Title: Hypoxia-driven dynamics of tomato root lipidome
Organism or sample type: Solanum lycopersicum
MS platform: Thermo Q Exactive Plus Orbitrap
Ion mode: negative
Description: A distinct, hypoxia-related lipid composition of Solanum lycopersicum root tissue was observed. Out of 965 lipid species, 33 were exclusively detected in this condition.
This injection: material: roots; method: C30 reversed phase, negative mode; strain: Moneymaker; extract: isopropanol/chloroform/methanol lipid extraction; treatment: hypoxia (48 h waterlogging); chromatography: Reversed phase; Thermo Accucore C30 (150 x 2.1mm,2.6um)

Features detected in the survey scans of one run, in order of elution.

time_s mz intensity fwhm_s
2127 113.0229 2.7e5 26
2135 112.9459 2.0e5 20
2137 112.9448 2.1e5 5
2141 113.0232 2.5e5 8
2144 113.0222 2.1e5 5
2148 112.9802 2.2e5 34
2149 116.9194 4.7e5 4
2149 158.8920 5.5e4 15
2155 113.0236 1.9e5 7
2156 113.0227 2.6e5 18
2158 116.9194 4.7e5 5
2165 112.9806 2.1e5 31
2173 112.9802 2.2e5 18
2173 134.9205 5.7e4 25
2174 100.9245 1.6e5 126
2175 112.9458 2.2e5 9
2175 133.9223 1.9e5 206
2176 145.9224 3.9e5 42
2176 112.9882 2.6e5 684
2176 113.0218 1.1e5 8
2181 116.9196 4.2e5 5
2181 113.0229 2.5e5 9
2183 112.9444 1.7e5 6
2185 112.9801 2.2e5 25
2190 112.9457 2.2e5 10
2197 112.9807 2.1e5 3
2199 116.9195 4.7e5 17
2201 116.9196 4.4e5 5
2209 113.0226 2.3e5 7
2209 112.9446 2.0e5 12
2210 116.9195 4.7e5 11
2210 112.9467 1.1e5 9
2210 112.9803 2.2e5 19
2214 112.9456 2.1e5 24
2221 145.9224 3.9e5 70
2221 112.9804 2.4e5 20
2221 112.9448 2.2e5 31
2225 112.9874 2.2e5 363
2226 112.9800 2.0e5 13
2231 113.0227 2.5e5 18
2232 116.9195 4.8e5 40
2235 116.9196 4.0e5 6
2242 112.9800 2.4e5 30
2244 113.0223 1.8e5 7
2246 154.9725 1.1e5 70
2248 520.9098 1.5e5 256
2256 112.9906 6.0e4 264
2261 112.9451 2.4e5 25
2261 150.8884 9.3e4 79
2263 116.9199 3.9e5 9
2263 113.0216 7.6e4 8
2263 113.0228 2.5e5 12
2265 112.9801 2.2e5 19
2267 112.9461 1.8e5 10
2269 158.9897 9.4e4 391
2270 112.9803 2.2e5 19
2272 113.0239 1.7e5 5
2273 158.9897 9.8e4 33
2274 116.9194 4.4e5 19
2276 145.9224 3.6e5 28
2276 100.9244 1.5e5 24
2279 112.9463 1.5e5 4
2279 158.8919 5.5e4 10
2283 145.0494 2.1e5 169
2284 134.9204 5.6e4 9
2285 112.9802 2.3e5 22
2290 112.9463 1.7e5 12
2291 116.9194 4.5e5 9
2292 113.0228 2.6e5 13
2296 150.8883 8.3e4 15
2301 112.9808 2.4e5 8
2302 114.9326 3.7e5 19
2302 112.9801 2.3e5 25
2302 112.9460 2.0e5 6
2302 235.9256 1.7e5 17
2302 156.8937 1.4e5 24
2302 158.8919 8.4e4 18
2302 101.9226 7.7e4 48
2302 187.9409 6.1e4 28
2304 230.9312 4.4e5 8
2304 238.9319 3.5e5 8
2304 235.9306 3.2e5 8
2304 232.9295 2.9e5 8
2304 204.9397 2.3e5 8
2304 162.8923 2.1e5 37
2304 114.9884 2.0e5 133
2304 113.0238 1.8e5 9
2304 198.9410 1.7e5 8
2304 176.9123 1.6e5 16
2304 160.8916 1.5e5 17
2304 201.9401 1.5e5 9
2304 159.8928 1.4e5 18
2304 202.9389 1.2e5 46
2304 200.9393 1.0e5 8
2304 206.9418 8.8e4 9
2304 127.0363 8.6e4 8
2304 161.8929 8.3e4 18
2304 164.8944 8.1e4 21
2304 226.9627 8.0e4 367
2304 203.9402 7.9e4 26
